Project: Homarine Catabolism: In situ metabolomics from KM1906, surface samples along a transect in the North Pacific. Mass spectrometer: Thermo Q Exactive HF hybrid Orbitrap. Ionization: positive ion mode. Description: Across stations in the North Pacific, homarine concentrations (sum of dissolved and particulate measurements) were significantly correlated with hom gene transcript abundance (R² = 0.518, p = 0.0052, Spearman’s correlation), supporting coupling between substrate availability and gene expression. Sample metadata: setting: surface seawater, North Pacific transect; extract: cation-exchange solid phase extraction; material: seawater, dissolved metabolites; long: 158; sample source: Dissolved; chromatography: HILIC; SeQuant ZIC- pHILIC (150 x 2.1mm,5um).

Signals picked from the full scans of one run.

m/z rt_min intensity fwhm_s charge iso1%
243.134 2.22 3.6e4 11 - -
140.082 2.22 3.5e4 10 - -
251.081 2.22 3.3e4 7 - -
133.076 2.22 3.2e4 7 - -
163.087 2.22 2.7e4 10 - -
463.229 2.22 2.4e4 4 - -
208.118 2.23 7.6e4 4 - -
316.197 2.23 6.3e4 5 - -
150.085 2.23 5.2e4 6 - -
173.117 2.23 4.9e4 6 - -
167.082 2.23 4.2e4 8 - -
244.264 2.23 3.9e4 12 - -
129.091 2.23 3.2e4 28 - -
347.180 2.23 3.1e4 11 - -
220.097 2.23 2.6e4 7 - -
154.086 2.25 8.1e4 10 - -
372.223 2.25 8.0e4 4 - -
169.086 2.25 7.9e4 5 - -
225.066 2.25 7.8e4 4 - -
171.055 2.25 7.6e4 7 - -
202.144 2.25 7.5e4 5 - -
208.097 2.25 7.3e4 4 - -
181.097 2.25 7.1e4 7 - -
223.087 2.25 6.7e4 7 - -
182.118 2.25 6.7e4 31 - -
227.139 2.25 6.6e4 6 - -
222.112 2.25 6.5e4 6 - -
122.060 2.25 6.4e4 11 - -
256.165 2.25 6.3e4 5 - -
178.086 2.25 6.3e4 6 - -
213.123 2.25 6.3e4 6 - -
196.097 2.25 6.2e4 6 - -
225.968 2.25 6.2e4 5 - -
211.108 2.25 6.0e4 7 - -
155.082 2.25 6.0e4 5 - -
210.112 2.25 5.8e4 6 - -
264.065 2.25 5.8e4 4 - -
164.071 2.25 5.7e4 5 - -
232.154 2.25 5.5e4 4 - -
225.135 2.25 5.4e4 6 - -
223.970 2.25 5.2e4 7 - -
141.102 2.25 5.2e4 11 - -
192.102 2.25 5.1e4 7 - -
127.087 2.25 4.9e4 9 - -
212.128 2.25 4.9e4 6 - -
197.128 2.25 4.8e4 12 - -
229.118 2.25 4.6e4 6 - -
204.123 2.25 4.6e4 7 - -
180.065 2.25 4.5e4 5 - -
224.128 2.25 4.4e4 5 - -
237.123 2.25 4.3e4 6 - -
245.150 2.25 4.3e4 4 - -
251.139 2.25 4.1e4 6 - -
209.129 2.25 4.0e4 9 - -
216.123 2.25 3.9e4 8 - -
184.097 2.25 3.8e4 17 - -
228.159 2.25 3.6e4 4 - -
228.123 2.25 3.5e4 9 - -
306.181 2.25 3.5e4 5 - -
195.088 2.25 3.4e4 30 - -
236.128 2.25 3.3e4 6 - -
138.066 2.25 3.3e4 51 - -
254.160 2.25 3.2e4 6 - -
244.154 2.25 3.0e4 8 - -
185.128 2.25 3.0e4 19 - -
255.075 2.25 3.0e4 25 - -
191.083 2.25 2.8e4 12 - -
298.186 2.25 2.6e4 7 - -
95.019 2.25 2.5e4 46 - -
169.134 2.25 2.4e4 24 - -
315.301 2.26 8.1e4 11 - -
141.113 2.26 7.6e4 15 - -
315.158 2.26 7.0e4 4 - -
328.164 2.26 5.8e4 4 - -
199.050 2.26 5.5e4 6 - -
267.076 2.26 5.3e4 5 - -
346.175 2.26 5.1e4 7 - -
82.066 2.26 5.0e4 8 - -
421.093 2.26 4.8e4 5 - -
125.082 2.26 4.6e4 9 - -
272.170 2.26 4.6e4 5 - -
198.112 2.26 4.3e4 38 - -
149.071 2.26 4.0e4 6 - -
252.144 2.26 4.0e4 4 - -
166.123 2.26 3.7e4 7 - -
225.123 2.26 3.6e4 15 - -
191.111 2.26 3.3e4 40 - -
203.081 2.26 3.3e4 6 - -
240.123 2.26 3.2e4 7 - -
173.128 2.28 4.2e4 15 - -
94.029 2.28 3.5e4 9 - -
193.095 2.28 2.5e4 21 - -
264.159 2.28 2.0e4 19 - -
62.982 2.30 7.3e4 36 - -
138.085 2.30 3.4e4 22 - -
399.891 2.31 2.3e4 47 - -
356.279 2.31 1.8e4 7 - -
212.033 2.33 3.0e4 22 - -
300.885 2.33 2.0e4 13 - -
552.871 2.33 2.0e4 27 - -
120.081 2.33 1.6e4 16 - -
231.251 2.33 1.5e4 5 - -
278.903 2.34 4.2e4 30 - -
184.108 2.34 1.9e4 8 - -
313.177 2.36 3.6e4 45 - -
250.051 2.36 3.3e4 58 - -
218.936 2.36 3.1e4 30 - -
105.045 2.36 3.0e4 8 - -
144.927 2.36 2.5e4 39 - -
339.088 2.36 2.3e4 44 - -
208.934 2.36 2.1e4 37 - -
145.097 2.36 1.8e4 17 - -
160.023 2.36 1.8e4 9 - -
139.018 2.37 4.0e4 28 - -
156.991 2.37 2.4e4 56 - -
134.090 2.37 2.3e4 24 - -
168.946 2.37 2.2e4 29 - -
164.092 2.39 1.8e4 12 - -
105.034 2.40 1.8e4 46 - -
196.080 2.40 1.6e4 7 - -
111.056 2.42 6.9e4 26 - -
96.056 2.42 3.6e4 22 - -
193.102 2.42 2.6e4 24 - -
251.223 2.42 2.0e4 56 - -
396.916 2.43 4.3e4 37 - -
358.235 2.43 2.6e4 30 - -
121.040 2.43 2.5e4 17 - -
356.880 2.43 2.1e4 19 - -
208.181 2.43 2.0e4 76 - -
278.211 2.43 1.6e4 13 - -
286.117 2.45 6.1e4 90 - -
202.975 2.45 4.9e4 13 - -
128.071 2.45 4.1e4 25 - -
353.936 2.45 3.6e4 21 - -
148.034 2.45 1.6e4 13 - -
329.280 2.47 3.8e4 60 - -
72.045 2.47 2.8e4 21 - -
109.076 2.47 2.7e4 48 - -
106.066 2.47 2.3e4 25 - -
85.051 2.47 2.1e4 13 - -
184.060 2.47 2.0e4 24 - -
144.077 2.47 1.9e4 33 - -
117.066 2.47 1.9e4 18 - -
322.910 2.47 1.8e4 17 - -
215.053 2.47 1.8e4 13 - -
244.002 2.47 1.7e4 11 - -
124.039 2.47 1.5e4 36 - -
256.059 2.48 2.2e4 32 - -
249.185 2.48 1.6e4 8 - -
445.165 2.50 1.8e4 5 - -
202.144 2.50 1.6e4 59 - -
200.968 2.51 1.8e4 13 - -
142.004 2.53 1.8e4 7 - -
160.133 2.53 1.5e4 9 - -
158.081 2.54 6.4e4 25 - -
163.039 2.54 3.7e4 20 - -
144.081 2.54 1.9e4 27 - -
84.045 2.56 2.5e4 27 - -
289.248 2.56 2.1e4 26 - -
73.040 2.56 1.8e4 36 - -
261.144 2.56 1.6e4 7 - -
164.071 2.56 1.5e4 5 - -
135.055 2.57 2.4e4 16 - -
253.128 2.57 2.3e4 13 - -
185.154 2.57 2.2e4 10 - -
142.098 2.57 1.5e4 13 - -
112.112 2.57 1.5e4 23 - -
136.112 2.59 2.4e4 40 - -
425.267 2.59 1.9e4 23 - -
208.170 2.59 1.6e4 12 - -
147.063 2.62 6.2e4 20 - -
123.055 2.62 4.8e4 22 - -
148.059 2.62 3.7e4 26 - -
216.095 2.62 3.4e4 22 - -
270.155 2.62 2.5e4 27 - -
116.053 2.62 2.5e4 35 - -
209.154 2.62 1.7e4 21 - -
251.985 2.62 1.5e4 17 - -
302.305 2.62 1.5e4 10 - -
129.091 2.64 1.7e4 6 - -
170.154 2.64 1.6e4 64 - -
112.062 2.65 5.6e4 16 - -
140.071 2.65 4.2e4 26 - -
124.112 2.65 2.1e4 85 - -
84.056 2.67 6.6e4 23 - -
227.300 2.67 1.9e4 14 - -
181.014 2.67 1.7e4 114 - -
124.097 2.68 3.8e4 20 - -
438.379 2.68 2.7e4 30 - -
233.186 2.68 2.2e4 27 - -
128.144 2.68 2.0e4 13 - -
239.128 2.68 1.8e4 71 - -
183.113 2.68 1.7e4 19 - -
189.148 2.68 1.6e4 9 - -
87.045 2.68 1.6e4 14 - -
85.051 2.68 1.6e4 6 - -
157.170 2.70 3.1e4 88 - -
164.034 2.70 1.9e4 62 - -
161.071 2.70 1.7e4 11 - -
170.071 2.72 1.9e4 24 - -
469.938 2.73 1.8e4 8 - -
155.045 2.75 1.9e4 24 - -
214.984 2.75 1.6e4 9 - -
200.968 2.75 1.6e4 16 - -
215.164 2.76 1.8e4 9 - -
88.051 2.78 2.5e4 68 - -
304.248 2.79 1.9e4 66 - -
130.065 2.79 1.7e4 49 - -
140.011 2.79 1.7e4 37 - -
184.097 2.79 1.6e4 21 - -
215.088 2.82 2.7e4 6 - -
432.238 2.82 1.7e4 12 - -
246.243 2.82 1.6e4 11 - -
230.085 2.84 1.8e4 12 - -
137.035 2.84 1.7e4 9 - -
198.149 2.84 1.7e4 49 - -
153.102 2.84 1.7e4 6 - -
447.347 2.84 1.7e4 9 - -
86.084 2.84 1.6e4 6 - -
126.066 2.86 2.4e4 67 - -
185.944 2.86 1.7e4 5 - -
165.139 2.86 1.7e4 40 - -
131.162 2.86 1.6e4 43 - -
319.055 2.86 1.6e4 33 - -
340.348 2.86 1.5e4 13 - -
235.080 2.87 3.0e4 59 - -
114.105 2.87 2.6e4 76 - -
318.300 2.87 2.3e4 8 - -
709.515 2.87 2.1e4 78 - -
143.107 2.87 2.0e4 20 - -
521.359 2.87 1.7e4 40 - -
169.086 2.87 1.7e4 38 - -
322.910 2.89 2.1e4 25 - -
164.971 2.89 1.7e4 11 - -
343.154 2.89 1.6e4 45 - -
284.295 2.89 1.6e4 27 - -
226.211 2.89 1.6e4 6 - -
131.090 2.92 2.9e4 35 - -
475.298 2.92 1.7e4 33 - -
278.211 2.92 1.5e4 14 - -
474.894 2.94 3.4e4 148 - -
153.057 2.94 1.7e4 19 - -
131.075 2.95 7.8e4 21 - -
216.066 2.95 6.4e4 26 - -
382.877 2.95 2.0e4 58 - -
302.305 2.95 1.7e4 23 - -
185.154 2.95 1.7e4 37 - -
126.128 2.95 1.6e4 17 - -
199.108 2.97 1.6e4 15 - -
147.076 2.98 1.7e4 10 - -
349.005 2.98 1.5e4 6 - -
249.185 2.98 1.5e4 23 - -
537.167 2.98 1.5e4 17 - -
127.112 2.98 1.5e4 7 - -
167.082 3.00 2.1e4 26 - -
460.270 3.00 1.8e4 15 - -
65.027 3.00 1.7e4 14 - -
192.138 3.00 1.5e4 9 - -
160.133 3.00 1.5e4 23 - -
154.032 3.01 1.6e4 12 - -
144.077 3.01 1.5e4 15 - -
151.112 3.03 1.9e4 24 - -
180.982 3.03 1.6e4 37 - -
394.353 3.06 1.5e4 17 - -
71.050 3.09 2.0e4 8 - -
191.053 3.13 1.5e4 16 - -
183.149 3.14 2.7e4 153 - -
199.054 3.14 1.6e4 41 - -
101.079 3.14 1.5e4 40 - -
126.074 3.16 1.9e4 57 - -
263.041 3.16 1.6e4 23 - -
162.055 3.17 3.1e4 23 - -
469.938 3.19 1.5e4 23 - -
239.081 3.19 1.5e4 15 - -
192.123 3.21 1.9e4 45 - -
87.045 3.21 1.8e4 11 - -
186.066 3.22 2.3e4 44 - -
158.096 3.22 1.9e4 64 - -
209.154 3.22 1.5e4 9 - -
153.077 3.24 1.7e4 38 - -
270.155 3.27 1.9e4 28 - -
73.040 3.27 1.8e4 26 - -
160.097 3.28 3.4e4 99 - -
552.871 3.28 2.1e4 31 - -
227.212 3.30 1.6e4 17 - -
316.188 3.30 1.5e4 9 - -
399.891 3.30 1.5e4 16 - -
189.148 3.31 1.8e4 13 - -
278.211 3.31 1.7e4 14 - -
113.071 3.33 3.5e4 28 - -
153.066 3.35 2.1e4 28 - -
273.254 3.35 2.0e4 22 - -
278.903 3.36 2.6e4 40 - -
140.082 3.36 1.6e4 41 - -
319.055 3.36 1.5e4 9 - -
192.138 3.36 1.5e4 9 - -
228.123 3.38 1.5e4 27 - -
230.085 3.38 1.5e4 10 - -
150.055 3.39 3.9e4 62 - -
93.045 3.39 3.9e4 49 - -
314.147 3.39 2.0e4 86 - -
212.165 3.39 1.5e4 29 - -
148.059 3.39 1.5e4 24 - -
251.223 3.41 2.1e4 8 - -
166.107 3.41 1.7e4 25 - -
100.040 3.41 1.5e4 34 - -
160.023 3.43 1.5e4 13 - -
194.997 3.44 1.9e4 77 - -
121.053 3.44 1.9e4 17 - -
135.055 3.46 4.0e4 23 - -
174.033 3.46 2.4e4 13 - -
143.107 3.46 2.0e4 38 - -
175.050 3.46 1.8e4 54 - -
189.149 3.47 1.6e4 7 - -
126.128 3.47 1.6e4 41 - -
526.432 3.49 1.9e4 7 - -
140.054 3.49 1.5e4 29 - -
130.006 3.50 2.8e4 20 - -
316.285 3.50 1.8e4 14 - -
318.300 3.50 1.8e4 12 - -
165.139 3.50 1.7e4 29 - -
251.985 3.50 1.7e4 69 - -
87.045 3.50 1.7e4 23 - -
150.112 3.52 6.1e4 24 - -
340.348 3.52 1.9e4 49 - -
215.164 3.52 1.5e4 9 - -
355.934 3.53 1.6e4 19 - -
217.159 3.53 1.5e4 4 - -
105.045 3.55 3.9e4 100 - -
126.055 3.55 1.9e4 26 - -
240.232 3.55 1.7e4 18 - -
211.169 3.55 1.6e4 8 - -
208.170 3.57 2.2e4 62 - -
176.001 3.57 2.2e4 8 - -
128.082 3.57 1.9e4 18 - -
253.128 3.57 1.8e4 19 - -
258.279 3.57 1.7e4 13 - -
360.180 3.57 1.7e4 62 - -
185.184 3.57 1.5e4 9 - -
278.211 3.58 1.5e4 20 - -
246.134 3.60 2.6e4 25 - -
227.212 3.60 1.9e4 12 - -
104.107 3.60 1.6e4 11 - -
102.055 3.60 1.5e4 28 - -
234.134 3.60 1.5e4 7 - -
366.373 3.61 1.9e4 10 - -
233.185 3.61 1.5e4 9 - -
173.071 3.64 6.8e4 23 - -
401.887 3.64 2.3e4 43 - -
315.002 3.64 2.1e4 7 - -
437.345 3.64 1.7e4 8 - -
249.185 3.64 1.5e4 23 - -
113.060 3.66 2.1e4 129 - -
284.295 3.66 1.7e4 34 - -
138.033 3.66 1.7e4 15 - -
100.040 3.66 1.6e4 13 - -
216.123 3.66 1.5e4 11 - -
241.003 3.66 1.5e4 12 - -
139.075 3.67 1.6e4 17 - -
165.066 3.69 3.7e4 31 - -
141.983 3.69 2.3e4 124 - -
126.044 3.69 2.0e4 33 - -
180.066 3.69 1.8e4 10 - -
302.305 3.69 1.7e4 66 - -
214.984 3.69 1.6e4 19 - -
145.097 3.71 2.7e4 49 - -
131.162 3.71 1.6e4 13 - -
469.938 3.74 1.7e4 54 - -
212.165 3.74 1.7e4 12 - -
136.039 3.75 2.9e4 24 - -
155.081 3.75 1.8e4 20 - -
136.112 3.75 1.7e4 64 - -
227.212 3.75 1.5e4 20 - -
166.050 3.77 3.1e4 49 - -
190.964 3.77 2.2e4 18 - -
239.128 3.77 2.1e4 62 - -
343.154 3.77 2.0e4 16 - -
150.091 3.77 1.6e4 47 - -
99.068 3.78 5.8e4 21 - -
366.051 3.78 4.6e4 24 - -
322.910 3.78 2.5e4 25 - -
188.966 3.78 2.2e4 18 - -
137.107 3.78 2.1e4 61 - -
371.327 3.78 2.0e4 55 - -
416.373 3.78 1.9e4 25 - -
141.091 3.78 1.6e4 6 - -
159.999 3.80 4.7e4 19 - -
117.041 3.80 2.4e4 19 - -
382.877 3.80 2.1e4 53 - -
158.081 3.80 2.0e4 83 - -
246.243 3.80 2.0e4 17 - -
160.023 3.80 1.5e4 25 - -
161.005 3.81 6.6e4 21 - -
96.056 3.81 5.8e4 13 - -
107.061 3.81 3.6e4 18 - -
111.067 3.81 3.1e4 16 - -
97.051 3.81 2.7e4 9 - -
127.050 3.81 2.4e4 29 - -
137.057 3.81 2.2e4 13 - -
222.112 3.81 2.2e4 49 - -
